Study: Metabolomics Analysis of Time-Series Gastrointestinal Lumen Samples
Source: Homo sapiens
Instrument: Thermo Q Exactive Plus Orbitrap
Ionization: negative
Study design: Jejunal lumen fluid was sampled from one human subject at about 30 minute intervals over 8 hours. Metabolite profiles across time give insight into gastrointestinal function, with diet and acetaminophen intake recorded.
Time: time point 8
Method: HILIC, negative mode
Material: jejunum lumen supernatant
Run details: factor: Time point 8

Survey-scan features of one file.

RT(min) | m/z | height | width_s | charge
0.49 | 116.024 | 1.2e5 | 12 | -
0.50 | 94.923 | 2.7e5 | 7 | -
0.51 | 116.919 | 1.5e5 | 5 | -
0.51 | 132.866 | 4.4e5 | 11 | -
0.51 | 84.007 | 1.6e5 | 1 | -
0.51 | 119.945 | 1.5e5 | 32 | -
0.52 | 101.932 | 2.4e5 | 4 | -
0.53 | 61.987 | 6.0e5 | 7 | -
0.53 | 116.927 | 4.4e5 | 5 | -
0.53 | 92.926 | 3.8e5 | 3 | -
0.53 | 133.013 | 1.6e5 | 8 | -
0.54 | 101.932 | 2.1e5 | 1 | -
0.54 | 102.955 | 1.1e5 | 6 | -
0.54 | 160.934 | 2.1e5 | 9 | -
0.58 | 96.958 | 1.4e5 | 5 | -
0.58 | 85.003 | 8.8e4 | 6 | -
0.58 | 92.926 | 3.6e5 | 3 | -
0.58 | 84.007 | 1.9e5 | 9 | -
0.61 | 116.927 | 4.4e5 | 2 | -
0.61 | 92.926 | 3.9e5 | 4 | -
0.61 | 94.923 | 2.8e5 | 7 | -
0.62 | 116.919 | 1.4e5 | 3 | -
0.62 | 98.937 | 9.8e4 | 22 | -
0.63 | 101.932 | 2.3e5 | 2 | -
0.63 | 89.023 | 4.4e5 | 40 | -
0.63 | 116.919 | 1.3e5 | 2 | -
0.65 | 132.866 | 4.3e5 | 2 | -
0.67 | 116.919 | 1.5e5 | 2 | -
0.67 | 96.958 | 1.0e5 | 5 | -
0.67 | 102.955 | 1.0e5 | 2 | -
0.68 | 133.013 | 1.5e5 | 3 | -
0.69 | 84.007 | 1.4e5 | 1 | -
0.71 | 134.893 | 1.0e5 | 1 | -
0.72 | 116.927 | 4.5e5 | 6 | -
0.72 | 92.926 | 3.9e5 | 5 | -
0.72 | 94.923 | 2.7e5 | 7 | -
0.72 | 119.945 | 1.6e5 | 13 | -
0.72 | 61.987 | 6.1e5 | 12 | -
0.72 | 101.932 | 2.4e5 | 1 | -
0.73 | 116.919 | 1.4e5 | 6 | -
0.73 | 84.007 | 1.9e5 | 4 | -
0.73 | 133.013 | 1.4e5 | 1 | -
0.74 | 75.007 | 9.9e4 | 1 | -
0.74 | 87.007 | 9.3e4 | 19 | -
0.74 | 101.932 | 2.3e5 | 2 | -
0.75 | 92.926 | 3.9e5 | 4 | -
0.76 | 65.013 | 1.8e5 | 3 | -
0.76 | 133.013 | 1.5e5 | 2 | -
0.77 | 102.955 | 1.0e5 | 2 | -
0.78 | 75.007 | 9.9e4 | 7 | -
0.78 | 116.927 | 4.5e5 | 4 | -
0.78 | 132.866 | 4.1e5 | 3 | -
0.78 | 116.919 | 1.4e5 | 5 | -
0.78 | 133.013 | 1.4e5 | 2 | -
0.78 | 61.987 | 6.0e5 | 12 | -
0.79 | 101.932 | 2.3e5 | 2 | -
0.80 | 119.945 | 1.5e5 | 2 | -
0.80 | 96.958 | 1.2e5 | 5 | -
0.81 | 116.927 | 4.3e5 | 2 | -
0.81 | 101.932 | 2.5e5 | 1 | -
0.81 | 133.013 | 1.4e5 | 2 | -
0.81 | 141.019 | 1.2e5 | 2 | 1
0.81 | 118.003 | 1.1e5 | 2 | -
0.81 | 84.007 | 2.4e5 | 5 | 1
0.81 | 116.024 | 2.2e5 | 10 | -
0.81 | 96.958 | 1.4e5 | 5 | -
0.83 | 116.927 | 4.3e5 | 1 | -
0.83 | 94.923 | 2.6e5 | 1 | -
0.83 | 85.003 | 9.3e4 | 49 | -
0.83 | 90.008 | 5.5e5 | 2 | 1
0.83 | 132.866 | 4.1e5 | 2 | -
0.83 | 92.926 | 4.0e5 | 6 | -
0.83 | 116.024 | 2.3e5 | 2 | 1
0.83 | 119.945 | 1.6e5 | 7 | -
0.83 | 101.932 | 2.5e5 | 12 | -
0.85 | 134.893 | 1.3e5 | 3 | -
0.86 | 87.002 | 2.8e5 | 2 | -
0.87 | 489.276 | 3.4e5 | 2 | 1
0.87 | 116.919 | 1.2e5 | 5 | -
0.87 | 133.013 | 1.3e5 | 2 | -
0.88 | 116.927 | 4.2e5 | 10 | -
0.88 | 167.835 | 4.1e5 | 5 | -
0.88 | 132.019 | 1.1e5 | 2 | -
0.88 | 245.011 | 6.7e5 | 2 | 1
0.89 | 203.000 | 4.4e5 | 2 | 1
0.89 | 208.975 | 2.9e5 | 2 | -
0.89 | 275.022 | 2.6e5 | 2 | 1
0.89 | 297.006 | 1.8e5 | 2 | 1
0.89 | 84.007 | 1.6e5 | 4 | -
0.89 | 230.996 | 9.3e4 | 2 | -
0.89 | 271.027 | 9.0e4 | 3 | 1
0.90 | 65.013 | 2.5e5 | 2 | -
0.90 | 301.997 | 2.4e5 | 3 | 1
0.90 | 98.937 | 9.6e4 | 5 | -
0.90 | 259.027 | 1.9e5 | 2 | 1
0.90 | 102.955 | 9.3e4 | 8 | -
0.91 | 94.003 | 4.7e5 | 1 | -
0.91 | 301.001 | 1.3e5 | 2 | -
0.92 | 217.975 | 2.3e5 | 2 | 1
0.92 | 98.954 | 2.5e5 | 1 | -
0.92 | 75.007 | 1.0e5 | 8 | -
0.93 | 229.016 | 4.3e5 | 2 | 1
0.93 | 455.064 | 1.6e5 | 2 | 1
0.94 | 116.919 | 1.4e5 | 12 | 1
0.94 | 84.007 | 1.3e5 | 2 | -
0.94 | 133.013 | 1.3e5 | 2 | -
0.94 | 98.937 | 9.3e4 | 1 | -
0.94 | 261.006 | 4.3e5 | 2 | 1
0.94 | 217.016 | 3.3e5 | 2 | 1
0.94 | 218.995 | 2.4e5 | 2 | 1
0.94 | 339.016 | 1.0e5 | 2 | 1
0.94 | 132.866 | 4.6e5 | 10 | -
0.94 | 215.001 | 3.2e5 | 2 | 1
0.94 | 65.013 | 2.2e5 | 3 | -
0.95 | 423.001 | 2.3e5 | 2 | 1
0.95 | 301.001 | 1.2e5 | 2 | 1
0.96 | 273.006 | 6.1e5 | 2 | 1
0.96 | 93.008 | 3.4e5 | 2 | -
0.96 | 230.012 | 3.0e5 | 2 | 1
0.96 | 133.013 | 1.1e5 | 3 | -
0.97 | 289.001 | 1.9e5 | 3 | 1
0.97 | 437.053 | 1.6e5 | 2 | 1
0.97 | 206.995 | 1.3e5 | 2 | -
0.98 | 246.991 | 4.2e5 | 3 | 1
0.98 | 307.027 | 2.8e5 | 2 | 1
0.98 | 297.042 | 2.3e5 | 2 | 1
0.98 | 65.013 | 2.2e5 | 2 | 1
0.98 | 306.990 | 1.7e5 | 2 | 1
0.98 | 215.996 | 1.1e5 | 1 | -
0.98 | 399.074 | 9.1e4 | 2 | 1
0.98 | 245.011 | 4.7e5 | 2 | 1
0.98 | 362.968 | 1.8e5 | 2 | -
0.98 | 140.984 | 1.1e5 | 16 | -
0.99 | 315.017 | 2.5e5 | 2 | 1
0.99 | 421.058 | 1.8e5 | 2 | 1
0.99 | 318.978 | 1.8e5 | 2 | -
0.99 | 109.028 | 1.7e5 | 3 | 1
0.99 | 218.011 | 1.1e5 | 2 | -
0.99 | 316.985 | 9.4e4 | 2 | -
0.99 | 64.756 | 8.9e4 | 2 | -
0.99 | 228.980 | 1.4e5 | 2 | -
0.99 | 116.024 | 1.1e5 | 1 | -
1.00 | 216.980 | 6.7e5 | 2 | 1
1.00 | 246.944 | 8.8e4 | 2 | -
1.01 | 65.013 | 4.0e5 | 7 | -
1.01 | 163.024 | 2.2e5 | 2 | -
1.02 | 243.991 | 3.3e5 | 3 | -
1.02 | 350.069 | 1.1e5 | 2 | -
1.02 | 94.923 | 9.4e4 | 3 | -
1.02 | 206.995 | 3.4e5 | 2 | -
1.02 | 104.024 | 2.8e5 | 2 | -
1.02 | 191.000 | 1.7e5 | 2 | -
1.02 | 233.011 | 9.1e4 | 3 | -
1.03 | 287.022 | 3.3e5 | 3 | 1
1.03 | 101.932 | 2.7e5 | 4 | -
1.03 | 116.024 | 2.1e5 | 11 | -
1.03 | 130.039 | 1.8e5 | 2 | -
1.03 | 289.001 | 1.8e5 | 2 | -
1.03 | 275.022 | 1.5e5 | 5 | -
1.03 | 65.997 | 1.5e5 | 2 | -
1.03 | 199.005 | 1.4e5 | 2 | -
1.03 | 151.038 | 1.3e5 | 2 | -
1.03 | 265.071 | 1.0e5 | 2 | -
1.03 | 335.022 | 1.0e5 | 2 | -
1.03 | 427.232 | 9.3e4 | 2 | -
1.04 | 91.028 | 3.7e5 | 2 | -
1.04 | 218.995 | 3.1e5 | 2 | -
1.04 | 239.128 | 1.7e5 | 2 | -
1.04 | 298.985 | 1.4e5 | 2 | -
1.04 | 164.045 | 1.0e5 | 2 | -
1.04 | 138.986 | 9.5e4 | 2 | -
1.05 | 112.984 | 5.8e5 | 45 | -
1.05 | 281.247 | 5.3e5 | 2 | 1
1.05 | 340.084 | 3.2e5 | 2 | 1
1.05 | 242.175 | 2.9e5 | 2 | 1
1.05 | 160.934 | 2.4e5 | 4 | -
1.05 | 133.013 | 2.3e5 | 4 | -
1.05 | 351.017 | 1.9e5 | 2 | 1
1.05 | 246.990 | 1.9e5 | 2 | -
1.05 | 165.018 | 1.8e5 | 3 | -
1.05 | 381.172 | 1.8e5 | 2 | 1
1.05 | 191.033 | 1.7e5 | 2 | -
1.05 | 303.232 | 1.1e5 | 2 | -
1.05 | 161.023 | 1.0e5 | 2 | -
1.05 | 297.152 | 9.9e4 | 3 | 1
1.06 | 356.116 | 6.5e5 | 2 | 1
1.06 | 116.927 | 6.1e5 | 7 | -
1.06 | 215.000 | 5.6e5 | 3 | -
1.06 | 191.018 | 5.1e5 | 3 | 1
1.06 | 187.940 | 4.8e5 | 4 | -
1.06 | 132.866 | 4.7e5 | 2 | -
1.06 | 583.254 | 4.2e5 | 2 | 1
1.06 | 421.225 | 4.1e5 | 2 | 1
1.06 | 191.055 | 2.3e5 | 4 | -
1.06 | 257.011 | 2.3e5 | 6 | 1
1.06 | 339.198 | 2.2e5 | 2 | 1
1.06 | 295.027 | 1.9e5 | 2 | -
1.06 | 226.995 | 1.8e5 | 3 | -
1.06 | 355.157 | 1.6e5 | 2 | -
1.06 | 232.930 | 1.6e5 | 5 | 1
